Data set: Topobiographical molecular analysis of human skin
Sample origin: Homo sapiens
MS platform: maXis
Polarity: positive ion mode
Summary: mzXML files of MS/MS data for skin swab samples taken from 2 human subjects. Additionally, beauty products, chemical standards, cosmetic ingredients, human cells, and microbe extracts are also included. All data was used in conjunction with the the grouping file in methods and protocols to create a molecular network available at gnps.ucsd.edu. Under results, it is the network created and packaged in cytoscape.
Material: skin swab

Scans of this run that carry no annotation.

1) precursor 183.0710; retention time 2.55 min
high, above 30% of base peak: 123.045	155.070
mid, 5-30%: 95.049	97.029	124.048	140.046	141.049	153.052	156.074	170.057
low, below 5%: 125.058	165.094

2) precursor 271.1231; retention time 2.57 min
high, above 30% of base peak: 105.033	109.061	120.083	123.115	129.099	131.047	139.083	139.102	141.022	141.074	145.096	157.082	157.127	167.107	169.067	182.091	184.074	194.072	196.071	199.079	208.990	209.083	209.115	215.038	229.126	233.115	235.087	235.129	236.129	242.060	247.024	248.233	253.135	265.040	269.139	269.156

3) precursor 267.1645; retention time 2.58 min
high, above 30% of base peak: 123.042	157.084	207.097	209.112	213.111	231.121	249.109	249.144	265.139
mid, 5-30%: 94.956	98.973	115.055	135.044	137.060	159.077	170.007	175.110	179.141	181.151	185.136	187.075	188.072	188.798	191.109	207.212	208.117	213.046	214.109	215.094	221.156	245.042	247.029	249.086	249.224	257.073	265.040

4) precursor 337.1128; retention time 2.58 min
high, above 30% of base peak: 91.052	107.085	109.028	110.021	112.078	120.048	120.074	130.081	138.049	158.095	167.103	189.003	199.090	201.126	209.045	211.085	217.113	219.099	222.078	226.249	228.089	237.092	241.089	243.112	248.079	249.120	253.122	260.102	265.114	279.119	281.172	306.181	313.209	315.767	320.168	335.185

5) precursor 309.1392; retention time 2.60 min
high, above 30% of base peak: 109.935	127.992	129.065	152.957	157.030	189.071	190.104	197.064	198.034	199.084	204.135	210.115	213.098	215.137	227.144	230.115	230.163	234.094	235.111	236.095	243.171	253.056	254.139	256.827	263.121	266.090	267.116	269.072	272.081	282.822	291.128	292.177	293.130	293.239	307.114	307.147

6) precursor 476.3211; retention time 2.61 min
high, above 30% of base peak: 459.279
mid, 5-30%: 110.071	132.112	133.087	163.074	167.034	177.111	189.123	205.082	211.126	217.152	219.078	221.137	233.082	245.088	253.037	265.135	267.156	279.127	309.219	314.712	320.089	321.129	356.671	357.170	391.119	392.134	392.658	402.730	417.239	426.728	439.170	460.240	460.285	461.280	469.239

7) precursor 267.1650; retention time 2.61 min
high, above 30% of base peak: 207.100	249.112	265.143
mid, 5-30%: 105.071	113.059	115.056	116.061	118.048	118.079	123.077	128.064	129.070	135.079	144.056	145.066	159.081	161.193	171.074	173.058	187.077	189.092	199.068	204.076	205.084	209.114	219.098	221.037	225.066	226.082	229.141	231.103	238.119	247.141	249.145	250.116	265.104

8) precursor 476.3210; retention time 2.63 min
high, above 30% of base peak: 459.279
mid, 5-30%: 110.069	133.085	149.068	155.057	167.073	171.113	177.112	178.118	221.136	222.147	233.076	239.151	261.105	267.156	277.156	279.135	297.153	320.104	329.099	356.697	391.109	395.239	410.166	415.251	449.900	451.678	460.283	461.282
low, below 5%: 119.083	193.090	234.123	245.110	277.117	319.062	353.202

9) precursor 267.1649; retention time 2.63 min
high, above 30% of base peak: 249.112
mid, 5-30%: 103.053	115.055	116.061	117.068	123.080	128.062	129.067	130.078	131.052	144.063	145.065	159.080	173.059	187.076	190.064	205.086	217.083	218.090	221.116	221.155	235.103	249.144	250.117	265.142
low, below 5%: 107.081	155.059	160.051	188.088	189.092	191.070	203.067	204.078	209.114	219.104	251.114

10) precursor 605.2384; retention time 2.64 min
high, above 30% of base peak: 265.141	267.156	365.138
mid, 5-30%: 101.105	110.069	123.047	185.055	188.080	207.092	224.104	232.099	233.117	237.086	243.109	257.076	276.131	277.090	287.149	292.014	313.162	344.169	344.253	366.141	391.662	399.146	425.098	426.120	430.156	466.177	517.167	527.264	565.245	568.549	601.578	602.227	603.197

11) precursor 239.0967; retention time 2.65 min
high, above 30% of base peak: 120.081	121.083	192.102
mid, 5-30%: 103.054	112.091	121.057	123.073	128.063	129.065	131.088	137.090	151.006	155.107	163.078	163.127	164.081	165.100	166.083	170.064	170.978	179.069	188.091	189.091	193.105	199.062	202.024	202.092	217.076	219.103	221.117	223.126	223.176	231.011	233.080	237.114	237.144

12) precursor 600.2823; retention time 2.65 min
high, above 30% of base peak: 249.112	267.121
mid, 5-30%: 129.106	131.089	156.078	159.080	161.093	167.069	178.060	187.076	189.086	203.071	204.076	219.103	220.104	250.115	251.125	268.125	269.125	365.137	424.201	443.225	445.191
low, below 5%: 119.085	133.067	173.054	175.045	184.058	199.061	227.135	229.054	293.126	305.354	353.174	521.191	593.292

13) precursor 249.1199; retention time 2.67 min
high, above 30% of base peak: 115.055	117.090	121.065	128.061	129.071	131.085	133.064	141.069	145.061	155.062	155.990	159.079	160.051	170.075	171.042	187.075	189.096	204.076	219.102	231.104
mid, 5-30%: 80.939	105.070	118.043	121.028	127.053	130.072	131.065	142.075	161.098	167.103	171.082	175.075	184.104	213.082	217.078	232.073

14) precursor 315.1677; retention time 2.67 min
high, above 30% of base peak: 105.034	149.060	279.137
mid, 5-30%: 104.856	107.048	115.054	120.080	127.114	144.900	150.066	151.037	161.052	161.096	166.082	169.054	189.096	194.079	199.079	200.073	207.138	211.076	212.072	223.075	225.091	226.092	235.076	237.088	241.084	251.119	253.117	265.145	280.138	283.152	295.133	297.145	313.118

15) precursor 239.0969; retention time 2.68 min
high, above 30% of base peak: 120.080	192.102
mid, 5-30%: 95.045	95.087	99.045	104.058	105.034	109.099	113.966	119.083	124.052	126.089	127.058	141.053	149.051	152.078	153.090	159.082	163.076	165.054	166.088	168.094	174.094	175.077	175.111	177.130	187.083	189.095	193.112	215.021	217.114	219.103	220.109	237.109	237.150	237.224

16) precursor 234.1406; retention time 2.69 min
high, above 30% of base peak: 173.081	217.107
mid, 5-30%: 111.044	155.068	199.098	218.113	219.107
low, below 5%: 78.932	99.046	106.034	107.959	112.046	113.052	115.055	116.066	127.072	128.062	144.094	151.155	156.071	157.079	157.162	162.009	164.081	168.055	173.054	174.081	175.103	178.997	185.060	197.058	200.102	206.091	211.022	215.144	223.108

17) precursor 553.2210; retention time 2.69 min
high, above 30% of base peak: 337.105
mid, 5-30%: 110.069	125.058	171.072	176.968	181.051	194.077	199.057	219.102	221.128	236.022	241.055	243.023	244.103	256.127	260.810	282.712	286.092	305.126	313.116	327.211	329.185	336.014	338.107	340.108	343.098	365.136	398.202	438.177	447.150	473.223	475.943	504.155	509.486	519.014	521.250

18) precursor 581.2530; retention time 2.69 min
high, above 30% of base peak: 365.136	366.138
mid, 5-30%: 105.072	117.069	118.076	120.082	152.041	167.070	168.081	177.045	181.119	202.160	207.080	212.115	213.083	218.058	239.065	267.151	268.170	270.183	272.114	293.140	295.094	315.146	321.086	337.104	339.113	353.206	365.189	417.146	418.153	420.177	438.102	517.276	519.993	579.204

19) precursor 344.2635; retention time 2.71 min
high, above 30% of base peak: 105.033	163.075	213.159
mid, 5-30%: 79.048	106.040	134.133	139.053	148.054	164.079	173.095	179.106	181.049	183.146	185.084	185.164	186.169	193.045	193.164	199.189	207.069	211.147	214.159	225.078	226.082	227.057	231.167	245.182	247.081	249.029	268.111	273.033	281.099	284.121	293.179	313.112	325.095

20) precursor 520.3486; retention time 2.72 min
high, above 30% of base peak: 503.305
mid, 5-30%: 133.088	177.111	203.125	219.103	221.140	244.089	265.165	267.157	281.132	307.154	309.191	357.178	415.256	460.292	504.310	507.502
low, below 5%: 112.091	131.070	178.115	195.062	201.116	207.132	232.076	267.117	279.166	291.116	311.191	353.225	369.740	371.673	379.163	423.996	469.174	518.296	518.533

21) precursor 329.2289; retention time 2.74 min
high, above 30% of base peak: 105.034	149.060
mid, 5-30%: 107.048	120.083	123.078	131.049	137.057	137.918	151.075	153.093	155.087	165.124	167.042	167.075	169.083	181.046	196.066	201.154	202.066	202.093	209.114	218.073	221.057	221.110	223.182	236.976	237.091	250.097	253.089	257.143	267.218	277.177	285.073	292.956	295.157	311.125

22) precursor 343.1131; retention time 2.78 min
high, above 30% of base peak: 163.074	181.050
mid, 5-30%: 97.027	105.033	108.021	140.046	145.050	164.078	182.053	185.164	199.059	213.160	231.168	325.089
low, below 5%: 106.038	123.045	127.038	128.041	139.075	155.068	200.059	283.079	326.085	341.194

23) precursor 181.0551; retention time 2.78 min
high, above 30% of base peak: 121.099	153.052	165.089
mid, 5-30%: 95.017	95.054	97.970	105.031	107.087	108.021	109.042	109.101	110.104	113.963	119.084	120.061	121.074	123.010	123.045	125.057	133.103	137.062	138.035	141.088	145.048	145.928	149.058	154.062	155.107	159.967	171.065	179.104

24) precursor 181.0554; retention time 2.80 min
high, above 30% of base peak: 153.053	171.068
mid, 5-30%: 93.070	95.011	97.066	97.970	105.027	108.023	110.038	117.004	119.087	123.009	124.057	125.060	133.097	137.095	138.035	139.080	141.961	147.042	151.109	152.953	152.972	153.078	154.059	156.057	160.059	165.066	165.096	179.096

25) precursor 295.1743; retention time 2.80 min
high, above 30% of base peak: 121.041	139.051	149.060	151.039	293.142
mid, 5-30%: 91.057	102.069	108.013	111.085	127.109	128.064	132.055	133.066	133.092	141.100	147.083	153.053	153.975	155.109	157.127	160.026	181.044	181.062	182.051	193.098	194.119	241.129	250.862	253.147	255.230	257.063	259.924	271.111	271.144	279.140	286.041

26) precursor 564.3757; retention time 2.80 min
high, above 30% of base peak: 177.112	547.333
mid, 5-30%: 120.995	133.084	159.102	206.120	207.962	221.135	227.039	239.131	249.111	251.133	260.075	265.161	283.146	283.171	304.187	308.154	309.185	325.202	339.108	351.184	359.184	361.055	365.127	371.223	371.256	387.141	498.496	503.293	507.487	508.060	546.758	548.337	549.337	562.252

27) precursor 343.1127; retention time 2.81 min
high, above 30% of base peak: 105.033	163.076	181.049
mid, 5-30%: 106.032	121.087	125.020	133.094	140.047	153.056	164.080	169.080	182.052	183.050	195.081	199.058	235.060	264.953	267.148	283.153	291.162	313.134	325.093	326.098	341.153	341.197
low, below 5%: 95.047	97.034	127.039	135.081	181.082	191.075	195.134	199.098	278.034	301.143	317.073

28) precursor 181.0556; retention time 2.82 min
high, above 30% of base peak: 108.024	111.043	119.086	123.008	124.028	125.065	130.059	135.118	137.095	141.029	150.060	153.055	154.056	159.059	161.064	165.058	168.073	171.063
mid, 5-30%: 93.070	134.961	155.070	160.077	165.091	167.067

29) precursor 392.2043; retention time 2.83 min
high, above 30% of base peak: 260.150
mid, 5-30%: 99.042	101.099	105.072	113.093	133.090	160.062	171.848	172.061	173.069	177.091	186.078	188.059	189.067	191.100	193.090	198.076	199.081	209.088	213.115	214.124	218.084	219.134	235.095	235.114	242.138	255.122	261.153	265.150	285.118	299.128	303.058	312.054	315.128	360.149	372.151

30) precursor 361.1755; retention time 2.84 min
high, above 30% of base peak: 163.076
mid, 5-30%: 105.034	129.067	136.056	137.058	143.034	151.080	153.090	164.079	165.070	167.066	170.999	174.139	181.085	183.048	189.090	197.059	199.179	207.075	207.100	209.061	225.093	283.133	285.114	287.122	299.128	310.115	311.128	315.120	317.135	324.160	326.668	331.156	341.165	343.156	359.166

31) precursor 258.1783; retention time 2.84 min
high, above 30% of base peak: 123.042	125.098	128.968	132.062	137.095	150.021	160.062	167.072	189.069	199.132	223.146	239.142
mid, 5-30%: 119.035	119.093	121.102	130.124	135.118	139.073	143.103	144.964	147.079	151.072	173.073	183.115	186.080	186.116	195.087	196.063	211.129	214.144	215.024	215.065	220.215	239.114	256.155	256.254

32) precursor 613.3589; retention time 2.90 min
high, above 30% of base peak: 120.078	123.077	131.092	139.116	147.071	163.105	179.064	181.052	209.117	218.046	267.157	268.085	268.161	303.148	309.145	309.181	310.143	310.196	319.096	326.192	337.133	340.141	353.064	357.129	359.237	366.140	367.175	402.183	417.162	435.162	452.303	493.214	532.179	575.540	604.787	610.323

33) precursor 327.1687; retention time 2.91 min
high, above 30% of base peak: 107.070	137.059	163.077	163.134	325.202
mid, 5-30%: 94.043	95.093	103.056	105.069	122.037	123.047	131.046	133.064	136.829	147.047	149.967	151.077	153.088	155.072	157.064	164.134	167.082	169.083	189.091	203.109	235.167	236.117	265.192	273.139	275.192	278.206	279.096	285.283	295.131	301.123	311.117

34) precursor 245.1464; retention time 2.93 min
high, above 30% of base peak: 125.096	153.091	171.101	189.112	227.128
mid, 5-30%: 97.101	107.084	125.058	126.101	135.081	141.089	143.106	153.126	155.065	156.114	163.110	169.122	170.093	172.105	173.112	181.124	182.113	190.116	191.034	191.114	207.100	211.132	214.121	219.104	222.120	223.093	228.132	230.079	236.135	241.049	243.073

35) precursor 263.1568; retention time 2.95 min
high, above 30% of base peak: 125.096	171.102	227.127	245.139
mid, 5-30%: 93.070	97.101	99.040	107.089	123.080	126.098	128.078	137.099	143.105	145.017	148.074	153.092	172.107	182.097	188.817	189.112	190.118	209.153	219.137	227.160	228.136	246.142	247.150	254.069	261.108
low, below 5%: 101.043	127.098	133.940	134.106	173.023	185.052	219.081

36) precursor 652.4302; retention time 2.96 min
high, above 30% of base peak: 337.104	635.385	636.384
mid, 5-30%: 125.064	133.085	177.111	193.090	214.121	221.137	222.139	265.168	266.171	307.153	309.155	309.198	339.106	353.217	369.222	371.704	381.198	387.109	387.142	393.191	441.265	481.106	577.163	590.297	590.791	612.926	637.385	640.924	647.809	649.354	649.804	650.374	650.661

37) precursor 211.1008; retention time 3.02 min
high, above 30% of base peak: 99.044	105.034	125.094	147.116	149.060	151.112	153.056	177.051	209.082	209.118
mid, 5-30%: 103.055	106.055	117.033	119.089	120.024	121.106	122.071	122.107	126.089	131.088	133.085	133.102	135.033	135.082	145.034	145.101	150.059	152.086	164.112	181.087	191.069	191.101	191.142	193.122	195.117	197.083

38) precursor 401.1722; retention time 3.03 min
high, above 30% of base peak: 211.093
mid, 5-30%: 212.098	217.084	330.109	383.161	399.185
low, below 5%: 167.074	239.089	247.096	262.057	308.094	319.098	331.117	351.120	371.144	384.150

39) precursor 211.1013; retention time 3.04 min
high, above 30% of base peak: 91.051	99.042	105.030	106.040	109.030	109.100	110.105	113.097	121.065	121.101	123.042	127.074	135.081	135.113	137.094	137.116	142.096	148.117	149.059	149.104	149.130	151.040	152.149	153.090	169.078	173.028	173.132	174.131	175.111	175.149	178.061	185.047	193.087	193.163	209.081	209.160

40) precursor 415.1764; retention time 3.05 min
high, above 30% of base peak: 171.033	191.038	209.051	227.060	233.078	245.068	263.076	264.083	265.108	265.140	413.258
mid, 5-30%: 111.045	111.089	117.071	120.081	136.010	141.114	145.919	165.019	167.067	181.003	185.125	191.110	211.094	213.043	253.144	256.152	259.061	277.143	306.133	313.183	326.176	330.117	383.216	407.207	413.222
